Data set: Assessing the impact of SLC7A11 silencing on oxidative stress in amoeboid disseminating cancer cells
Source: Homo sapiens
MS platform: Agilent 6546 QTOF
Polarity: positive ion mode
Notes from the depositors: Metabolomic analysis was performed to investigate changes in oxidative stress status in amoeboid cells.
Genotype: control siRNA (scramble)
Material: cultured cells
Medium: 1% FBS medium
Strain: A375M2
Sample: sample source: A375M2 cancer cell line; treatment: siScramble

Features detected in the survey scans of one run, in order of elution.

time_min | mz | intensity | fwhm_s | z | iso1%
10.01 | 169.075 | 5.0e3 | 9 | - | -
10.01 | 264.131 | 4.9e3 | 6 | - | -
10.03 | 121.050 | 6.9e3 | 87 | - | -
10.04 | 116.941 | 2.7e4 | 140 | - | -
10.04 | 414.839 | 1.1e4 | 93 | - | -
10.04 | 174.877 | 5.3e3 | 19 | - | -
10.04 | 613.247 | 5.0e3 | 6 | - | -
10.06 | 380.867 | 6.5e3 | 45 | - | -
10.08 | 495.240 | 1.8e4 | 7 | 1 | 36
10.08 | 300.216 | 1.2e4 | 6 | - | -
10.08 | 286.914 | 5.5e3 | 32 | - | -
10.09 | 171.098 | 1.9e4 | 10 | - | -
10.09 | 144.174 | 9.3e3 | 6 | - | -
10.09 | 498.802 | 6.7e3 | 7 | 2 | 48
10.09 | 245.135 | 5.8e3 | 4 | - | -
10.09 | 100.963 | 5.3e3 | 15 | - | -
10.11 | 520.331 | 1.9e4 | 6 | 1 | 34
10.11 | 541.260 | 7.6e3 | 6 | - | -
10.11 | 269.112 | 6.3e3 | 12 | - | -
10.13 | 334.221 | 1.3e4 | 6 | 1 | 30
10.13 | 158.968 | 6.8e3 | 86 | - | -
10.16 | 288.179 | 1.0e4 | 5 | - | -
10.16 | 363.198 | 7.8e3 | 5 | - | -
10.16 | 609.307 | 6.3e3 | 5 | - | -
10.18 | 590.802 | 5.6e3 | 109 | - | -
10.19 | 226.897 | 5.2e3 | 53 | - | -
10.21 | 304.211 | 8.4e3 | 5 | - | -
10.21 | 202.085 | 7.3e3 | 5 | - | -
10.21 | 370.159 | 6.9e3 | 6 | - | -
10.21 | 160.075 | 5.2e3 | 4 | - | -
10.21 | 732.497 | 5.1e3 | 5 | - | -
10.23 | 253.140 | 6.0e3 | 5 | - | -
10.23 | 236.909 | 5.5e3 | 11 | - | -
10.24 | 539.265 | 1.4e4 | 7 | 1 | 36
10.24 | 180.080 | 5.9e3 | 5 | - | -
10.26 | 564.357 | 2.3e4 | 6 | 1 | 31
10.26 | 275.105 | 2.0e4 | 6 | 1 | 20
10.26 | 297.087 | 1.6e4 | 6 | - | -
10.26 | 295.125 | 1.2e4 | 7 | - | -
10.26 | 585.286 | 6.9e3 | 4 | - | -
10.26 | 186.058 | 6.1e3 | 6 | - | -
10.28 | 418.877 | 7.0e3 | 118 | - | -
10.28 | 491.297 | 5.3e3 | 5 | - | -
10.29 | 453.342 | 9.0e3 | 6 | - | -
10.29 | 1023.431 | 6.5e3 | 6 | - | -
10.29 | 1023.794 | 5.8e3 | 8 | - | -
10.29 | 267.119 | 5.5e3 | 13 | - | -
10.29 | 909.819 | 5.3e3 | 10 | 3 | 178
10.29 | 744.589 | 5.1e3 | 9 | - | -
10.29 | 744.953 | 4.9e3 | 9 | - | -
10.31 | 909.936 | 1.1e4 | 6 | - | -
10.31 | 819.050 | 1.1e4 | 11 | - | -
10.31 | 819.145 | 9.2e3 | 7 | - | -
10.31 | 819.245 | 8.9e3 | 7 | - | -
10.31 | 744.678 | 8.4e3 | 5 | - | -
10.31 | 1023.677 | 8.3e3 | 5 | - | -
10.31 | 818.843 | 6.9e3 | 11 | 2 | 123
10.31 | 251.101 | 6.8e3 | 6 | - | -
10.31 | 653.333 | 6.6e3 | 4 | - | -
10.31 | 1169.918 | 5.8e3 | 7 | - | -
10.31 | 264.046 | 5.6e3 | 14 | - | -
10.31 | 910.268 | 5.5e3 | 11 | - | -
10.31 | 909.715 | 5.4e3 | 8 | 3 | 116
10.31 | 1023.808 | 4.9e3 | 14 | - | -
10.33 | 279.130 | 1.7e4 | 5 | - | -
10.33 | 101.071 | 1.6e4 | 5 | - | -
10.33 | 290.195 | 1.5e4 | 5 | - | -
10.33 | 301.112 | 1.3e4 | 6 | - | -
10.33 | 952.741 | 1.0e4 | 11 | - | -
10.33 | 952.294 | 8.8e3 | 9 | 3 | 105
10.33 | 818.946 | 8.0e3 | 7 | - | -
10.33 | 857.177 | 7.9e3 | 10 | - | -
10.33 | 1071.207 | 7.0e3 | 12 | 2 | 80
10.33 | 1023.550 | 6.1e3 | 7 | - | -
10.33 | 744.863 | 5.9e3 | 6 | - | -
10.33 | 144.065 | 4.9e3 | 6 | - | -
10.34 | 857.469 | 1.9e4 | 9 | - | -
10.34 | 857.369 | 1.9e4 | 8 | - | -
10.34 | 857.267 | 1.9e4 | 7 | 2 | 57
10.34 | 212.156 | 1.9e4 | 5 | - | -
10.34 | 190.179 | 1.8e4 | 6 | - | -
10.34 | 952.628 | 1.7e4 | 7 | - | -
10.34 | 952.519 | 1.6e4 | 8 | - | -
10.34 | 857.569 | 1.5e4 | 9 | - | -
10.34 | 952.407 | 1.5e4 | 8 | - | -
10.34 | 334.115 | 1.4e4 | 7 | - | -
10.34 | 115.086 | 1.1e4 | 5 | - | -
10.34 | 229.153 | 1.1e4 | 6 | - | -
10.34 | 142.158 | 1.1e4 | 4 | - | -
10.34 | 471.059 | 1.1e4 | 6 | - | -
10.34 | 779.335 | 1.1e4 | 8 | - | -
10.34 | 112.112 | 9.9e3 | 5 | - | -
10.34 | 781.698 | 9.2e3 | 6 | - | -
10.34 | 714.727 | 8.8e3 | 7 | - | -
10.34 | 819.042 | 7.6e3 | 7 | - | -
10.34 | 955.184 | 7.1e3 | 8 | - | -
10.34 | 781.427 | 7.1e3 | 10 | - | -
10.34 | 1224.514 | 7.1e3 | 7 | - | -
10.34 | 714.479 | 7.0e3 | 10 | 3 | 153
10.34 | 909.828 | 7.0e3 | 6 | 3 | 135
10.34 | 859.663 | 6.7e3 | 13 | - | -
10.34 | 859.461 | 6.7e3 | 10 | 2 | 86
10.34 | 953.075 | 6.6e3 | 8 | - | -
10.34 | 493.040 | 6.4e3 | 6 | - | -
10.34 | 859.767 | 6.4e3 | 9 | - | -
10.34 | 781.607 | 6.0e3 | 14 | - | -
10.34 | 910.171 | 5.4e3 | 7 | - | -
10.34 | 859.368 | 5.3e3 | 6 | 2 | 107
10.36 | 779.609 | 2.5e4 | 7 | - | -
10.36 | 779.701 | 2.3e4 | 6 | - | -
10.36 | 779.519 | 2.0e4 | 8 | - | -
10.36 | 779.428 | 1.5e4 | 9 | - | -
10.36 | 779.792 | 1.5e4 | 8 | - | -
10.36 | 406.278 | 1.1e4 | 4 | - | -
10.36 | 1071.454 | 1.0e4 | 10 | 2 | 77
10.36 | 1071.583 | 9.9e3 | 9 | - | -
10.36 | 714.561 | 9.8e3 | 7 | 3 | 87
10.36 | 952.853 | 9.7e3 | 9 | - | -
10.36 | 1071.703 | 9.3e3 | 10 | - | -
10.36 | 714.644 | 9.1e3 | 9 | 3 | 76
10.36 | 859.566 | 8.9e3 | 7 | - | -
10.36 | 1071.331 | 8.7e3 | 8 | 2 | 107
10.36 | 779.882 | 7.9e3 | 10 | - | -
10.36 | 779.975 | 7.4e3 | 9 | - | -
10.36 | 954.950 | 6.7e3 | 6 | - | -
10.36 | 1224.665 | 6.7e3 | 5 | - | -
10.36 | 780.067 | 6.6e3 | 6 | - | -
10.36 | 857.972 | 6.6e3 | 5 | - | -
10.36 | 910.053 | 6.4e3 | 8 | - | -
10.36 | 781.515 | 6.2e3 | 7 | - | -
10.36 | 957.403 | 5.7e3 | 7 | - | -
10.36 | 1224.377 | 5.4e3 | 9 | - | -
10.36 | 781.337 | 5.2e3 | 8 | - | -
10.36 | 779.249 | 5.2e3 | 6 | - | -
10.36 | 1074.205 | 5.0e3 | 8 | - | -
10.36 | 996.617 | 4.9e3 | 6 | - | -
10.36 | 1224.233 | 4.9e3 | 9 | - | -
10.38 | 857.671 | 1.6e4 | 6 | - | -
10.38 | 857.165 | 9.1e3 | 10 | - | -
10.38 | 952.952 | 6.1e3 | 9 | - | -
10.38 | 955.292 | 5.7e3 | 9 | - | -
10.38 | 857.066 | 5.5e3 | 7 | - | -
10.38 | 766.767 | 5.3e3 | 9 | - | -
10.38 | 781.786 | 5.3e3 | 9 | - | -
10.38 | 957.285 | 4.9e3 | 7 | - | -
10.39 | 318.163 | 2.0e4 | 5 | 2 | 25
10.39 | 608.382 | 1.8e4 | 5 | 1 | 36
10.39 | 200.928 | 1.4e4 | 135 | - | -
10.39 | 583.291 | 1.2e4 | 7 | 1 | 34
10.39 | 629.311 | 7.8e3 | 4 | - | -
10.39 | 954.851 | 6.5e3 | 10 | - | -
10.39 | 905.822 | 5.6e3 | 7 | - | -
10.39 | 906.093 | 5.2e3 | 8 | - | -
10.39 | 230.889 | 5.1e3 | 58 | - | -
10.39 | 996.401 | 5.1e3 | 11 | - | -
10.39 | 766.935 | 5.1e3 | 10 | - | -
10.41 | 766.855 | 7.9e3 | 10 | - | -
10.41 | 766.774 | 7.0e3 | 12 | - | -
10.41 | 830.592 | 6.4e3 | 10 | - | -
10.41 | 905.916 | 6.3e3 | 8 | - | -
10.41 | 906.005 | 6.2e3 | 11 | - | -
10.41 | 289.160 | 6.2e3 | 4 | - | -
10.41 | 996.504 | 5.9e3 | 8 | - | -
10.41 | 830.421 | 5.5e3 | 15 | 3 | 123
10.41 | 766.622 | 5.4e3 | 15 | - | -
10.41 | 1107.118 | 5.3e3 | 13 | - | -
10.43 | 180.929 | 1.8e4 | 141 | - | -
10.43 | 830.676 | 6.3e3 | 10 | - | -
10.43 | 830.515 | 6.1e3 | 9 | - | -
10.44 | 228.923 | 8.8e3 | 77 | - | -
10.44 | 697.362 | 7.0e3 | 3 | - | -
10.46 | 372.151 | 1.1e4 | 5 | - | -
10.48 | 279.130 | 1.1e4 | 5 | - | -
10.48 | 857.462 | 7.0e3 | 8 | - | -
10.48 | 118.947 | 7.0e3 | 79 | - | -
10.48 | 295.095 | 5.9e3 | 4 | - | -
10.48 | 830.504 | 5.8e3 | 12 | - | -
10.48 | 905.734 | 5.3e3 | 9 | - | -
10.49 | 212.156 | 1.3e4 | 6 | - | -
10.49 | 229.154 | 8.0e3 | 5 | - | -
10.49 | 127.086 | 7.9e3 | 6 | - | -
10.49 | 113.070 | 6.5e3 | 4 | - | -
10.49 | 110.008 | 6.0e3 | 135 | - | -
10.49 | 418.866 | 5.5e3 | 26 | - | -
10.49 | 112.112 | 5.1e3 | 4 | - | -
10.51 | 713.419 | 2.6e4 | 5 | 1 | 45
10.53 | 652.408 | 1.6e4 | 6 | 1 | 34
10.53 | 627.318 | 9.5e3 | 6 | - | -
10.53 | 1028.699 | 8.4e3 | 4 | - | -
10.53 | 673.339 | 6.9e3 | 4 | - | -
10.53 | 327.205 | 6.7e3 | 4 | - | -
10.53 | 870.669 | 5.0e3 | 9 | - | -
10.54 | 453.342 | 1.4e4 | 6 | 1 | 39
10.54 | 269.112 | 9.9e3 | 9 | - | -
10.54 | 491.297 | 8.1e3 | 5 | - | -
10.54 | 326.868 | 6.0e3 | 74 | - | -
10.54 | 318.226 | 4.9e3 | 7 | - | -
10.56 | 1065.662 | 5.8e3 | 13 | - | -
10.56 | 943.313 | 5.2e3 | 6 | - | -
10.56 | 374.916 | 5.0e3 | 57 | - | -
10.58 | 158.081 | 7.9e3 | 8 | - | -
10.58 | 242.033 | 7.9e3 | 6 | - | -
10.58 | 372.870 | 7.4e3 | 95 | - | -
10.58 | 566.843 | 7.2e3 | 102 | - | -
10.58 | 1065.537 | 7.1e3 | 12 | - | -
10.58 | 604.790 | 6.5e3 | 75 | - | -
10.58 | 1028.882 | 5.0e3 | 6 | - | -
10.58 | 223.093 | 5.0e3 | 9 | - | -
10.59 | 226.055 | 8.1e3 | 7 | - | -
10.59 | 130.085 | 6.9e3 | 7 | - | -
10.59 | 1065.794 | 6.9e3 | 15 | - | -
10.59 | 1141.570 | 6.9e3 | 9 | - | -
10.59 | 1065.403 | 5.3e3 | 11 | 3 | 120
10.59 | 854.155 | 5.0e3 | 12 | - | -
10.61 | 588.407 | 2.3e4 | 6 | 1 | 41
10.61 | 1006.751 | 6.7e3 | 14 | - | -
10.61 | 396.884 | 6.7e3 | 70 | - | -
10.61 | 1006.874 | 6.6e3 | 12 | - | -
10.61 | 1077.401 | 5.8e3 | 8 | - | -
10.61 | 1141.492 | 5.4e3 | 6 | - | -
10.61 | 999.061 | 5.0e3 | 8 | - | -
10.63 | 1065.601 | 1.3e4 | 11 | - | -
10.63 | 696.435 | 9.2e3 | 5 | - | -
10.63 | 1006.941 | 8.0e3 | 10 | - | -
10.63 | 1007.002 | 6.7e3 | 11 | - | -
10.63 | 976.811 | 6.6e3 | 5 | - | -
10.63 | 1150.583 | 5.9e3 | 8 | - | -
10.63 | 999.188 | 5.8e3 | 10 | - | -
10.63 | 1065.684 | 5.7e3 | 7 | - | -
10.63 | 1007.070 | 5.2e3 | 12 | - | -
10.64 | 1073.941 | 8.2e3 | 12 | - | -
10.64 | 978.639 | 7.5e3 | 4 | - | -
10.64 | 1073.799 | 6.7e3 | 9 | - | -
10.64 | 1007.061 | 6.6e3 | 6 | - | -
10.64 | 1073.736 | 6.6e3 | 8 | 3 | 117
10.64 | 1065.341 | 6.5e3 | 9 | 2 | 75
10.64 | 978.562 | 6.5e3 | 9 | - | -
10.64 | 1154.282 | 6.4e3 | 6 | - | -
10.64 | 295.114 | 6.3e3 | 10 | - | -
10.64 | 1141.714 | 5.7e3 | 9 | - | -
10.64 | 1065.328 | 5.7e3 | 9 | - | -
10.64 | 998.998 | 5.5e3 | 13 | - | -
10.64 | 1141.504 | 5.3e3 | 11 | - | -
10.64 | 1007.130 | 5.2e3 | 10 | - | -
10.64 | 1461.836 | 5.1e3 | 4 | - | -
10.64 | 976.728 | 4.9e3 | 6 | - | -
10.66 | 1074.002 | 1.0e4 | 13 | - | -
10.66 | 1073.866 | 8.7e3 | 18 | - | -
10.66 | 1150.715 | 7.8e3 | 12 | - | -
10.66 | 1150.646 | 6.9e3 | 18 | - | -
10.66 | 1074.082 | 6.4e3 | 7 | - | -
10.66 | 1150.501 | 6.3e3 | 16 | - | -
10.66 | 671.343 | 6.3e3 | 6 | - | -
10.66 | 1163.216 | 6.0e3 | 15 | - | -
10.66 | 1150.359 | 5.5e3 | 9 | 2 | 73
10.66 | 1065.613 | 5.3e3 | 8 | - | -
10.66 | 1162.997 | 5.0e3 | 11 | - | -
10.66 | 1006.698 | 4.9e3 | 10 | - | -
10.68 | 1074.205 | 7.1e3 | 9 | - | -
10.68 | 1006.686 | 6.8e3 | 12 | - | -
10.68 | 1006.884 | 6.4e3 | 14 | - | -
10.68 | 1006.815 | 6.0e3 | 14 | - | -
10.68 | 1067.140 | 5.0e3 | 15 | - | -
10.68 | 1006.945 | 5.0e3 | 9 | - | -
10.69 | 1150.571 | 8.8e3 | 9 | - | -
10.69 | 171.112 | 6.1e3 | 4 | - | -
10.69 | 1085.610 | 4.9e3 | 8 | - | -
10.71 | 1073.668 | 7.1e3 | 11 | - | -
10.71 | 1073.741 | 5.0e3 | 20 | - | -
10.73 | 626.770 | 6.5e3 | 59 | - | -
10.73 | 1150.429 | 5.5e3 | 14 | - | -
10.74 | 745.416 | 2.2e4 | 6 | 1 | 38
10.74 | 195.112 | 5.6e3 | 8 | - | -
10.74 | 1141.786 | 5.6e3 | 14 | - | -
10.74 | 1141.928 | 5.4e3 | 13 | - | -
10.76 | 1150.727 | 5.3e3 | 15 | - | -
10.78 | 214.927 | 1.5e4 | 4 | - | -
10.78 | 103.955 | 7.9e3 | 57 | - | -
10.79 | 440.855 | 5.0e3 | 5 | - | -
10.81 | 644.372 | 5.7e3 | 4 | - | -
10.83 | 269.112 | 7.6e3 | 7 | - | -
10.84 | 406.216 | 2.2e4 | 5 | 2 | 38
10.84 | 789.442 | 1.2e4 | 6 | 1 | 55
10.84 | 126.936 | 9.3e3 | 79 | - | -
10.84 | 701.490 | 5.3e3 | 4 | - | -
10.88 | 873.708 | 5.9e3 | 6 | - | -
10.89 | 822.375 | 5.3e3 | 9 | - | -
10.89 | 326.129 | 5.2e3 | 4 | - | -
10.89 | 896.861 | 4.9e3 | 8 | - | -
10.91 | 355.062 | 1.9e4 | 6 | 1 | 27
10.91 | 348.115 | 1.0e4 | 6 | - | -
10.91 | 416.085 | 7.5e3 | 11 | - | -
10.91 | 873.518 | 5.2e3 | 6 | - | -
10.93 | 428.228 | 1.5e4 | 6 | 2 | 42
10.93 | 873.768 | 5.1e3 | 9 | - | -
10.94 | 214.927 | 1.4e4 | 7 | - | -
10.94 | 230.047 | 1.4e4 | 14 | - | -
10.94 | 301.112 | 1.2e4 | 5 | - | -
10.94 | 291.094 | 1.1e4 | 7 | - | -
10.94 | 251.101 | 1.0e4 | 6 | - | -
10.94 | 833.467 | 8.7e3 | 5 | - | -
10.94 | 471.058 | 8.3e3 | 5 | - | -
10.94 | 334.115 | 8.1e3 | 4 | - | -
10.94 | 127.058 | 6.4e3 | 8 | - | -
10.94 | 295.096 | 5.3e3 | 4 | - | -
10.96 | 265.104 | 8.8e3 | 13 | - | -
10.96 | 127.086 | 7.8e3 | 6 | - | -
10.96 | 382.102 | 5.5e3 | 4 | - | -
10.96 | 113.070 | 5.3e3 | 4 | - | -
10.98 | 348.237 | 2.4e4 | 8 | 1 | 25
10.99 | 450.242 | 1.2e4 | 5 | - | -
11.01 | 260.184 | 8.5e3 | 4 | - | -
11.01 | 410.068 | 5.1e3 | 11 | - | -
11.06 | 396.886 | 4.9e3 | 12 | - | -
11.08 | 472.254 | 9.7e3 | 4 | - | -
11.08 | 1075.068 | 5.4e3 | 7 | - | -
11.09 | 701.490 | 2.3e4 | 5 | 1 | 43
11.09 | 1008.400 | 6.7e3 | 4 | - | -
11.11 | 209.091 | 1.2e4 | 6 | - | -
11.11 | 315.094 | 1.0e4 | 5 | - | -
11.11 | 166.047 | 6.5e3 | 9 | - | -
11.11 | 968.377 | 5.4e3 | 7 | - | -
11.11 | 1013.719 | 5.3e3 | 7 | - | -
11.11 | 1011.976 | 5.0e3 | 9 | - | -
11.11 | 1012.144 | 4.9e3 | 4 | - | -
11.13 | 1022.116 | 5.7e3 | 12 | - | -
11.13 | 1012.049 | 5.4e3 | 8 | - | -
11.14 | 155.081 | 2.6e4 | 6 | - | -
11.14 | 301.112 | 1.9e4 | 6 | - | -
11.14 | 212.156 | 1.5e4 | 5 | - | -
11.14 | 101.070 | 1.0e4 | 4 | - | -
11.14 | 115.086 | 9.1e3 | 5 | - | -
11.14 | 471.058 | 6.3e3 | 4 | - | -
11.16 | 395.105 | 8.7e3 | 22 | - | -
11.16 | 494.267 | 8.0e3 | 4 | 2 | 52
11.16 | 416.084 | 4.9e3 | 5 | - | -
11.18 | 348.115 | 7.8e3 | 5 | - | -
11.19 | 430.242 | 2.5e4 | 6 | - | -
11.19 | 374.915 | 5.0e3 | 45 | - | -
11.21 | 277.114 | 1.5e4 | 6 | - | -
11.21 | 195.112 | 1.3e4 | 6 | - | -
11.21 | 972.363 | 6.7e3 | 12 | - | -
11.21 | 972.493 | 5.6e3 | 7 | - | -
11.23 | 182.189 | 9.1e3 | 5 | - | -
11.23 | 1111.129 | 6.0e3 | 7 | - | -
11.23 | 420.858 | 5.5e3 | 9 | - | -
11.23 | 1018.056 | 4.9e3 | 5 | - | -
11.26 | 1014.825 | 5.2e3 | 5 | - | -
11.28 | 214.927 | 1.4e4 | 14 | - | -
11.29 | 879.653 | 5.1e3 | 5 | - | -
11.33 | 604.789 | 4.9e3 | 14 | - | -
11.34 | 288.179 | 1.2e4 | 4 | - | -
11.34 | 304.153 | 1.1e4 | 5 | - | -
11.34 | 560.306 | 6.5e3 | 4 | - | -
11.38 | 304.210 | 2.4e4 | 6 | - | -
11.38 | 271.150 | 6.6e3 | 8 | - | -
11.41 | 120.080 | 5.6e3 | 7 | - | -
11.41 | 169.096 | 5.4e3 | 5 | - | -
11.43 | 922.019 | 5.4e3 | 18 | - | -
11.44 | 309.125 | 1.5e4 | 8 | - | -
11.46 | 353.115 | 6.8e3 | 7 | - | -
11.48 | 386.130 | 8.5e3 | 5 | - | -
11.49 | 360.199 | 8.5e3 | 4 | - | -
11.51 | 132.080 | 9.1e3 | 5 | - | -
11.51 | 1062.868 | 5.8e3 | 6 | - | -
11.51 | 158.083 | 5.7e3 | 4 | - | -
11.51 | 958.500 | 5.6e3 | 6 | - | -
11.51 | 317.192 | 5.5e3 | 18 | - | -
11.53 | 330.143 | 2.3e4 | 6 | - | -
11.53 | 284.138 | 1.9e4 | 6 | - | -
11.53 | 352.125 | 8.8e3 | 4 | - | -
11.53 | 316.172 | 5.4e3 | 10 | - | -
11.53 | 144.080 | 5.0e3 | 4 | - | -
11.58 | 375.039 | 5.2e3 | 6 | - | -
11.59 | 420.855 | 8.4e3 | 41 | - | -
11.59 | 198.917 | 5.3e3 | 32 | - | -
11.61 | 198.940 | 2.4e4 | 139 | - | -
11.61 | 450.809 | 1.3e4 | 17 | - | -
11.61 | 218.889 | 1.3e4 | 45 | - | -
11.61 | 282.892 | 9.5e3 | 120 | - | -
11.61 | 588.823 | 7.3e3 | 202 | - | -
11.61 | 313.118 | 7.2e3 | 10 | - | -
11.61 | 118.927 | 6.5e3 | 141 | - | -
11.61 | 478.807 | 5.8e3 | 42 | - | -
11.61 | 218.909 | 5.7e3 | 38 | - | -
11.61 | 670.372 | 5.4e3 | 4 | - | -
11.61 | 229.140 | 5.2e3 | 16 | - | -
11.63 | 428.827 | 2.1e4 | 33 | - | -
11.63 | 434.843 | 2.0e4 | 93 | - | -
11.63 | 242.916 | 1.5e4 | 28 | - | -
11.63 | 456.825 | 1.4e4 | 34 | - | -
11.63 | 140.949 | 1.3e4 | 31 | - | -
11.63 | 304.886 | 1.2e4 | 13 | - | -
11.63 | 264.898 | 1.1e4 | 11 | - | -
11.63 | 610.804 | 7.8e3 | 26 | - | -
11.63 | 552.853 | 7.0e3 | 10 | - | -
11.63 | 236.909 | 6.7e3 | 19 | - | -
11.63 | 626.773 | 6.4e3 | 11 | - | -
11.63 | 410.817 | 6.3e3 | 30 | - | -
11.63 | 612.782 | 5.3e3 | 12 | - | -
